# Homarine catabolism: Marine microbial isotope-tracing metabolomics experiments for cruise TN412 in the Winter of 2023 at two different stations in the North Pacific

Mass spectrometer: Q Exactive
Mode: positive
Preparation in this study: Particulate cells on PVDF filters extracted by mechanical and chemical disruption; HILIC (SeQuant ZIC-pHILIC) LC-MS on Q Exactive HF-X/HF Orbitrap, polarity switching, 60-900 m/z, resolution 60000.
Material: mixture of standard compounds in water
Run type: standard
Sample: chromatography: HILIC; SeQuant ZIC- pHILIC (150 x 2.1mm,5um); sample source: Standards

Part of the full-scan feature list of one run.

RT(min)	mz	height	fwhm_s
9.93	83.536	3.8e4	18
9.93	195.025	3.6e4	19
9.93	219.047	3.4e4	30
9.93	273.067	2.7e4	7
9.94	190.121	2.1e5	11
9.94	62.982	8.7e4	34
9.94	244.043	6.7e4	5
9.94	226.045	6.7e4	12
9.94	112.076	6.2e4	13
9.94	270.148	6.1e4	35
9.94	377.240	5.4e4	7
9.94	199.169	5.2e4	44
9.94	236.113	4.6e4	20
9.94	245.077	4.5e4	8
9.94	400.211	4.2e4	6
9.94	160.023	3.9e4	10
9.94	172.097	3.8e4	14
9.94	248.027	3.7e4	10
9.94	227.079	3.5e4	9
9.96	252.119	1.2e5	12
9.96	250.051	1.1e5	15
9.96	233.087	8.1e4	10
9.96	121.065	6.6e4	18
9.96	124.004	6.3e4	36
9.96	94.547	5.7e4	9
9.96	400.244	4.9e4	55
9.96	114.055	4.8e4	11
9.96	279.159	3.1e4	15
9.96	97.065	3.1e4	15
9.96	350.008	2.8e4	5
9.96	103.055	2.7e4	8
9.97	96.081	6.6e4	81
9.97	101.060	5.4e4	16
9.97	257.153	5.3e4	13
9.97	265.177	4.8e4	36
9.97	60.058	4.3e4	11
9.97	290.269	4.0e4	52
9.97	111.805	3.3e4	28
9.97	117.102	2.9e4	26
9.99	94.546	9.3e4	16
9.99	187.945	3.8e4	12
9.99	149.082	3.4e4	21
9.99	399.109	3.4e4	18
9.99	303.959	3.2e4	20
9.99	219.086	2.9e4	5
9.99	192.087	2.7e4	10
10.00	213.094	6.0e4	10
10.00	216.095	5.8e4	9
10.00	338.056	3.3e4	9
10.00	167.047	3.2e4	6
10.00	170.027	2.7e4	9
10.02	127.073	1.8e5	48
10.02	248.170	5.1e4	12
10.02	193.134	4.7e4	26
10.02	114.128	3.5e4	25
10.02	120.056	3.1e4	7
10.02	167.107	3.0e4	8
10.02	295.114	2.9e4	8
10.02	154.086	2.7e4	10
10.02	99.532	2.7e4	13
10.03	244.118	5.0e4	38
10.03	353.936	3.7e4	15
10.03	103.051	3.7e4	30
10.03	127.075	2.7e4	9
10.05	124.004	5.6e4	8
10.05	97.089	4.3e4	42
10.05	106.066	3.4e4	14
10.05	174.076	3.3e4	10
10.06	60.058	3.7e4	4
10.06	222.113	2.9e4	15
10.08	226.108	3.9e4	13
10.08	304.248	3.7e4	23
10.08	165.051	2.7e4	9
10.09	113.060	3.5e4	17
10.09	279.159	3.1e4	9
10.09	105.045	2.8e4	7
10.11	145.086	1.5e5	19
10.11	269.011	5.0e4	20
10.11	297.049	3.5e4	50
10.11	102.067	2.7e4	7
10.11	158.081	2.7e4	12
10.13	184.030	4.8e4	10
10.13	187.144	3.7e4	31
10.13	392.288	3.2e4	8
10.14	113.110	1.2e5	9
10.14	141.006	6.3e4	9
10.14	101.108	4.0e4	5
10.14	157.029	3.6e4	28
10.16	312.041	1.3e5	41
10.16	106.087	9.9e4	20
10.16	115.123	5.6e4	67
10.16	209.101	4.0e4	12
10.16	140.021	3.9e4	40
10.16	135.102	3.9e4	20
10.16	80.948	3.8e4	7
10.16	368.098	3.7e4	8
10.16	237.955	3.3e4	8
10.16	60.058	3.3e4	8
10.16	226.022	3.0e4	10
10.16	204.910	2.9e4	6
10.17	194.118	1.2e5	231
10.17	230.248	2.8e4	4
10.17	261.946	2.7e4	8
10.19	231.983	3.4e4	9
10.21	267.976	2.8e4	7
10.22	80.980	4.0e4	20
10.22	233.112	3.5e4	10
10.24	222.953	4.9e4	35
10.25	113.109	1.3e5	8
10.25	219.990	1.1e5	32
10.25	220.920	6.7e4	37
10.25	251.985	6.5e4	22
10.25	124.004	6.4e4	18
10.25	137.984	5.2e4	50
10.25	166.071	4.1e4	31
10.25	240.022	3.7e4	26
10.25	183.161	3.1e4	11
10.25	116.017	2.8e4	18
10.27	85.077	1.2e5	11
10.27	110.097	6.2e4	52
10.27	128.082	4.2e4	35
10.27	168.044	4.0e4	19
10.28	275.091	1.2e5	74
10.28	244.935	1.0e5	26
10.28	236.953	6.8e4	42
10.28	112.051	4.9e4	11
10.28	212.938	4.8e4	7
10.30	220.133	7.1e4	60
10.30	162.929	6.7e4	24
10.30	263.234	5.9e4	22
10.31	262.352	7.1e4	6
10.31	178.123	4.9e4	18
10.31	123.955	3.2e4	5
10.33	163.110	1.8e5	12
10.33	95.050	9.0e4	23
10.33	261.030	7.1e4	10
10.33	215.088	5.7e4	13
10.33	129.066	4.5e4	11
10.33	121.958	3.5e4	29
10.34	101.060	7.9e4	8
10.34	245.969	6.7e4	14
10.34	269.010	5.3e4	9
10.34	268.007	4.9e4	8
10.34	400.245	3.9e4	6
10.36	306.118	1.5e5	20
10.36	178.963	6.8e4	31
10.36	216.095	5.4e4	16
10.36	238.988	4.6e4	30
10.37	223.987	6.5e4	104
10.37	60.082	5.7e4	12
10.37	217.089	5.3e4	24
10.39	90.526	6.1e4	8
10.40	228.015	9.2e4	12
10.40	96.958	7.1e4	27
10.40	75.027	6.6e4	12
10.40	239.133	5.7e4	10
10.42	188.035	2.5e5	10
10.42	74.024	1.1e5	11
10.42	91.030	6.3e4	14
10.42	159.030	5.6e4	23
10.43	147.115	1.8e5	11
10.43	229.049	1.5e5	11
10.43	145.660	6.5e4	5
10.43	105.045	5.3e4	7
10.43	125.020	5.2e4	6
10.43	146.577	4.7e4	7
10.45	122.081	2.0e5	9
10.45	282.155	7.5e4	9
10.45	128.071	6.9e4	13
10.45	210.017	5.1e4	5
10.45	204.053	3.8e4	6
10.45	168.069	3.2e4	19
10.46	103.039	1.8e5	14
10.46	102.055	1.4e5	16
10.46	171.065	1.1e5	13
10.46	211.058	1.0e5	11
10.46	304.150	6.8e4	15
10.46	163.033	3.3e4	8
10.48	221.102	1.3e5	11
10.48	94.546	1.2e5	18
10.51	324.166	5.0e4	8
10.51	168.044	4.3e4	7
10.53	199.169	4.6e4	8
10.53	86.032	3.7e4	5
10.54	218.139	7.3e4	25
10.54	116.107	4.7e4	44
10.54	60.058	3.8e4	16
10.56	113.109	1.1e5	10
10.56	126.092	3.7e4	24
10.57	596.217	2.5e5	13
10.57	222.047	5.9e4	13
10.57	693.163	4.5e4	11
10.57	173.993	4.5e4	23
10.57	183.161	4.3e4	10
10.57	336.326	3.5e4	20
10.57	111.805	3.4e4	13
10.57	121.958	3.4e4	29
10.57	112.421	3.1e4	7
10.59	407.098	1.1e5	16
10.59	240.058	1.0e5	13
10.59	407.111	9.4e4	16
10.59	270.148	5.1e4	18
10.59	158.154	4.5e4	8
10.59	198.185	4.3e4	58
10.59	313.176	3.6e4	19
10.59	91.543	3.5e4	17
10.59	96.056	3.1e4	12
10.59	279.004	3.0e4	9
10.60	88.022	8.4e4	11
10.62	635.109	1.4e5	14
10.62	221.013	6.1e4	11
10.62	262.040	4.9e4	9
10.62	203.015	4.1e4	11
10.62	286.985	3.6e4	12
10.62	226.180	2.9e4	15
10.62	89.060	2.7e4	14
10.63	211.094	2.5e5	10
10.63	304.248	4.1e4	16
10.63	280.038	3.7e4	10
10.63	339.264	3.5e4	5
10.63	250.075	3.2e4	11
10.65	229.104	1.2e5	9
10.65	165.058	6.0e4	10
10.65	112.421	3.0e4	15
10.66	112.051	4.7e4	6
10.68	204.942	3.0e4	18
10.69	198.008	4.0e4	15
10.69	222.953	3.6e4	13
10.69	245.969	2.9e4	7
10.69	248.170	2.9e4	6
10.69	236.113	2.7e4	15
10.69	111.081	2.7e4	6
10.71	112.087	2.5e5	4
10.71	101.071	1.7e5	4
10.71	140.082	1.6e5	4
10.71	97.076	1.6e5	5
10.71	160.097	1.4e5	4
10.71	99.056	1.4e5	85
10.71	137.082	1.2e5	4
10.71	102.067	1.1e5	5
10.71	94.546	1.0e5	11
10.71	121.032	8.7e4	5
10.71	179.005	8.3e4	7
10.71	136.087	8.1e4	4
10.71	204.123	7.7e4	4
10.71	126.066	7.4e4	4
10.71	95.050	7.0e4	3
10.71	152.082	6.7e4	5
10.71	123.067	6.7e4	6
10.71	114.067	6.5e4	9
10.71	99.067	6.1e4	6
10.71	130.086	5.9e4	29
10.71	128.082	5.9e4	18
10.71	89.072	5.3e4	29
10.71	100.040	5.2e4	33
10.71	153.077	4.7e4	8
10.71	127.087	4.4e4	7
10.71	111.092	4.4e4	10
10.71	167.093	4.3e4	9
10.71	156.077	4.3e4	6
10.71	115.087	4.2e4	6
10.71	142.061	4.2e4	27
10.71	108.056	4.2e4	14
10.71	157.097	4.0e4	13
10.71	69.045	4.0e4	11
10.71	100.051	4.0e4	15
10.71	218.139	3.5e4	4
10.71	223.096	3.1e4	14
10.71	131.082	3.1e4	6
10.72	149.082	5.3e4	13
10.72	109.076	3.8e4	21
10.72	158.154	2.9e4	7
10.72	158.081	2.7e4	8
10.74	303.959	4.4e4	14
10.74	97.040	3.9e4	43
10.74	293.124	3.7e4	10
10.77	324.077	3.9e4	17
10.78	140.004	1.3e5	52
10.78	368.098	3.9e4	16
10.78	392.288	3.4e4	28
10.78	219.048	2.7e4	15
10.78	302.925	2.7e4	12
10.80	142.002	3.4e4	20
10.80	141.005	3.0e4	10
10.80	237.954	2.8e4	6
10.81	82.066	3.1e4	12
10.85	113.110	1.2e5	18
10.85	306.118	1.2e5	10
10.85	243.083	4.2e4	8
10.85	112.062	3.8e4	12
10.85	114.559	3.4e4	8
10.85	116.017	3.2e4	14
10.85	153.139	3.1e4	10
10.85	260.912	2.7e4	13
10.86	131.034	4.3e4	7
10.86	122.970	3.4e4	20
10.86	60.058	3.2e4	7
10.86	267.976	3.1e4	22
10.88	247.054	5.7e4	9
10.88	161.542	4.0e4	7
10.88	470.110	3.5e4	7
10.88	245.096	3.4e4	20
10.89	163.073	1.8e5	8
10.89	95.050	9.4e4	17
10.89	225.072	6.1e4	9
10.89	110.097	4.8e4	42
10.89	184.058	4.5e4	12
10.89	185.092	4.4e4	8
10.89	125.108	4.3e4	61
10.89	354.099	4.1e4	11
10.89	142.035	4.0e4	18
10.89	124.024	3.1e4	11
10.89	99.057	2.7e4	5
10.91	412.057	5.7e4	9
10.91	138.066	5.4e4	16
10.91	90.055	3.7e4	15
10.91	162.613	3.1e4	8
10.91	226.053	3.0e4	42
10.91	136.087	3.0e4	6
10.92	391.175	7.4e4	13
10.92	93.041	3.8e4	61
10.92	105.045	3.3e4	61
10.92	114.128	3.2e4	21
10.94	60.045	1.1e5	104
10.94	235.081	4.1e4	17
10.94	134.081	4.0e4	6
10.94	83.018	3.5e4	17
10.94	73.065	3.5e4	30
10.95	95.044	1.5e5	98
10.95	85.029	9.3e4	14
10.95	289.014	7.3e4	12
10.95	266.124	6.0e4	11
10.95	151.035	4.3e4	55
10.95	313.144	4.0e4	58
10.95	72.045	3.8e4	24
10.95	229.068	3.5e4	5
10.97	438.141	1.5e5	7
10.97	290.049	1.5e5	13
10.97	94.546	1.1e5	21
10.97	113.110	1.0e5	12
10.97	243.027	9.7e4	9
10.97	126.055	8.5e4	16
10.97	249.035	8.2e4	12
10.97	165.051	7.4e4	18
10.97	96.045	7.2e4	22
10.97	284.044	6.2e4	12
10.97	97.029	3.6e4	7
10.97	271.016	3.3e4	5
10.97	168.069	3.3e4	15
10.98	348.039	9.8e4	13
10.98	431.117	7.7e4	6
10.98	236.113	7.5e4	15
10.98	114.055	7.5e4	11
10.98	187.060	6.8e4	6
10.98	236.073	5.5e4	12
10.98	157.097	3.5e4	11
11.00	128.071	1.1e5	12
11.00	73.029	8.2e4	10
11.00	204.053	7.1e4	19
11.00	142.086	5.0e4	61
11.00	244.118	4.9e4	41
11.00	203.072	4.3e4	7
11.00	219.086	4.3e4	9
11.00	308.134	4.3e4	9
11.00	80.980	3.6e4	10
11.00	195.088	3.3e4	10
11.00	226.108	3.0e4	24
11.01	241.068	5.0e4	11
11.01	112.175	3.1e4	9
11.03	95.050	8.0e4	7
11.03	349.073	4.8e4	11
11.03	103.087	4.3e4	28
11.05	354.099	3.9e4	16
11.05	95.019	3.5e4	70
11.06	191.092	1.6e5	12
11.06	213.073	1.3e5	11
11.06	201.076	8.9e4	12
11.06	176.092	7.3e4	15
11.06	274.274	4.0e4	50
11.08	258.110	2.4e5	12
11.08	279.159	4.0e4	60
11.09	173.081	5.8e4	13
11.09	183.062	4.2e4	13
11.09	236.149	3.2e4	10
11.11	208.118	6.8e4	13
11.11	118.123	3.0e4	16
11.11	138.028	2.9e4	5
11.12	180.062	5.0e4	14
11.12	99.532	4.0e4	23
11.12	140.107	2.9e4	30
11.12	199.181	2.8e4	9
11.14	116.002	7.9e4	41
11.14	370.046	6.0e4	10
11.14	204.010	3.6e4	9
11.14	97.017	3.4e4	13
11.14	126.092	3.4e4	11
11.14	109.076	3.2e4	12
11.15	383.218	3.1e4	19
11.17	113.110	9.3e4	6
11.17	245.096	2.9e4	26
